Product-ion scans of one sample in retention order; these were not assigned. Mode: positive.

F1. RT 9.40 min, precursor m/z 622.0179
133.084 49
157.120 45
186.964 52
228.118 100
288.927 51
290.951 35
302.128 47
305.281 43
314.300 41
320.020 58
380.190 36
381.979 35
457.260 48
537.311 46
580.965 47
619.390 37
620.397 38
620.451 42

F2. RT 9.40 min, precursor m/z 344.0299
133.932 14
138.096 2
174.139 13
214.070 17
217.858 8
226.220 10
226.247 10
227.899 2
228.124 100
230.139 10
265.256 13
274.913 16
282.062 13
304.975 10
342.189 7
342.261 10

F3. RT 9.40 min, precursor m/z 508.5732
206.054 7
225.880 37
228.116 100
232.045 36
271.207 31
284.324 34
289.082 24
323.247 46
387.231 30
427.346 38
429.041 35
450.997 48
467.853 33
469.334 76
506.349 26

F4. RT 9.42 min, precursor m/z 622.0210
181.081 19
228.121 46
233.170 17
249.041 21
291.944 19
291.959 19
323.999 15
341.997 16
378.974 16
411.963 18
414.979 21
551.564 20
560.518 16
574.363 14
574.400 16
580.550 15
620.438 17
622.025 100

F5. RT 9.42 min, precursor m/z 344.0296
215.983 7
226.217 9
227.104 11
228.095 15
228.120 100
230.118 9
239.891 7
301.028 7
301.061 4
342.212 9

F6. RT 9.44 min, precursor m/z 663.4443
228.119 11
229.113 7
229.240 6
327.077 20
328.082 9
383.135 32
439.199 46
440.201 18
491.171 7
495.263 63
496.278 17
551.324 32
551.371 6
552.330 18
607.400 16
608.393 18
660.507 6
663.447 100

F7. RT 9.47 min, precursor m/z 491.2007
140.078 16
228.119 100
229.125 13
246.126 12
254.245 10
265.188 10
270.316 8
286.076 57
287.085 10
288.074 26
288.818 8
321.312 14
333.998 14
350.988 13
441.335 8
461.163 9
466.788 9
488.373 13

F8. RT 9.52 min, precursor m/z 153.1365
138.868 3
153.137 100

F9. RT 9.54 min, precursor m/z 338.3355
107.967 6
123.111 16
124.115 15
139.115 19
148.947 5
168.062 10
170.162 18
184.182 12
204.983 4
227.106 11
278.065 10
280.069 14
296.025 10
298.036 11
321.249 7
321.322 18
322.212 6
338.337 100

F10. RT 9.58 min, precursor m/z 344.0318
80.944 12
228.085 17
228.119 100
229.120 18
241.246 14
283.259 13
325.282 4

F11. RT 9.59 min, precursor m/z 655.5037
238.137 85
248.078 75
248.985 65
255.265 56
260.018 99
277.160 56
288.155 71
325.284 62
340.178 87
371.061 100
380.140 56
449.003 83
467.151 66
505.338 77
516.975 88
545.091 91
607.594 95
653.985 60

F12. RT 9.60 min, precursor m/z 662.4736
80.946 8
165.043 10
228.130 9
229.128 16
310.270 7
374.032 9
401.355 9
405.192 9
540.901 7
589.464 7
604.449 8
604.524 100
605.524 32
627.557 8
646.644 7
658.492 7
659.526 9
662.480 60

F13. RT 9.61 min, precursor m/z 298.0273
109.074 50
165.053 47
172.012 47
177.077 33
183.991 32
186.040 43
187.981 72
188.118 76
206.044 45
214.019 43
222.130 55
239.069 90
260.025 38
262.058 51
278.047 49
280.072 43
281.179 47
296.289 100

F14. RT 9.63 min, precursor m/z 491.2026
101.056 7
141.056 8
184.217 6
201.862 8
228.118 75
228.155 6
229.126 20
243.794 6
286.031 6
286.076 100
286.273 5
287.079 5
288.073 17
289.069 6
316.791 9
325.288 6
360.110 8
408.137 6

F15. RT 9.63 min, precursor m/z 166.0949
122.065 45
124.086 84
149.097 28
166.096 100

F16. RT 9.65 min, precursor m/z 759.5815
107.075 4
226.108 4
307.195 3
353.079 3
414.307 4
476.279 3
504.335 3
557.056 3
642.934 3
678.235 3
727.492 11
728.009 6
728.536 4
728.993 4
755.590 4
757.579 16
758.002 3
759.590 100

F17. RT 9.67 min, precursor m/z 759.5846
125.059 3
132.070 3
208.969 2
228.118 6
259.229 2
305.240 3
364.146 3
607.402 3
674.382 2
706.150 3
727.501 8
728.008 6
728.506 4
755.633 3
756.517 4
756.672 3
757.573 15
759.591 100

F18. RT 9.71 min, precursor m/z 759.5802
211.020 19
224.081 22
225.181 25
228.115 25
379.963 22
484.260 19
576.881 19
686.955 21
696.463 22
727.507 81
728.006 81
728.500 27
729.041 24
756.479 28
756.999 24
757.575 100
757.988 19
758.034 20

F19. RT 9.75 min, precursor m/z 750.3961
83.083 8
193.061 8
206.136 9
228.114 14
331.137 10
351.726 12
369.263 9
471.141 8
655.302 10
693.345 31
694.369 8
695.349 17
709.378 100
710.384 60
711.375 57
712.369 9
712.400 10
750.405 24

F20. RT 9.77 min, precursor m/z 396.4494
80.946 6
228.120 20
228.194 4
269.142 5
292.213 4
298.353 6
313.179 7
314.170 4
314.966 5
321.296 3
331.190 7
359.086 6
379.197 4
379.306 4
385.050 3
394.322 5
394.410 8
396.454 100

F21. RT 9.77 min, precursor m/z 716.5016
115.113 56
173.152 100
175.124 20
223.134 22
228.126 36
229.130 24
231.193 41
243.176 20
277.170 22
366.251 20
431.285 20
503.349 25
549.409 24
561.274 22
601.411 20
696.707 21
700.424 20
714.547 55

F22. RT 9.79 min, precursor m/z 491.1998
101.070 8
190.899 7
228.119 100
229.126 31
247.837 7
248.952 7
250.101 7
256.244 12
286.080 78
288.081 20
319.795 6
342.955 7
357.996 9
413.321 9
428.986 10
453.040 8
485.342 7
489.309 11

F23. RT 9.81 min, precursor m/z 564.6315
228.116 18
282.272 14
283.278 8
298.261 17
299.306 8
322.012 15
323.968 8
331.859 10
335.233 7
356.989 8
522.927 9
522.975 8
523.369 9
523.981 9
544.300 9
561.418 8
561.591 8
564.636 100

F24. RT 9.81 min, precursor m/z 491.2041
170.026 12
210.819 6
228.119 100
267.113 8
285.834 10
286.077 31
287.078 7
288.078 36
289.083 8
291.947 8
293.034 9
297.345 5
375.297 10
385.130 7
404.823 9
423.934 8
444.776 8
488.350 12

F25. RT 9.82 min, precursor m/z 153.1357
135.055 5
135.924 10
153.137 100

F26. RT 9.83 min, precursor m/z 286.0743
80.949 10
82.944 4
200.857 3
215.890 3
228.121 100
228.937 1
229.120 10
230.136 5
230.176 2
241.235 5
246.002 2
268.971 3
269.149 4
284.176 2
284.329 13
286.077 14

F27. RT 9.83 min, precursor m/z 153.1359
152.080 19
153.060 40
153.096 15
153.114 9
153.141 100

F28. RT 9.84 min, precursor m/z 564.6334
189.957 6
206.947 4
228.119 12
229.125 5
284.048 6
298.348 9
304.981 4
311.316 5
313.356 6
326.813 5
327.339 4
448.980 4
451.080 4
525.387 5
526.007 4
532.355 4
561.396 7
564.640 100

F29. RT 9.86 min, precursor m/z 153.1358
109.081 5
112.081 9
125.080 8
153.138 100

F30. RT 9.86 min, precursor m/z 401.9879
171.137 16
184.887 8
195.000 6
228.088 12
228.118 100
229.117 18
286.075 6
298.934 14
361.790 4
399.303 2

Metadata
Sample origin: Homo sapiens
Acquired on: maXis
Preparation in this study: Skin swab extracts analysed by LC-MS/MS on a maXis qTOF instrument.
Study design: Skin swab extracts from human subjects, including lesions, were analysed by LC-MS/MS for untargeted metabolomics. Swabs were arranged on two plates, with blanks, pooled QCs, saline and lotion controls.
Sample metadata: material: skin swab extract
Title: skin swabs
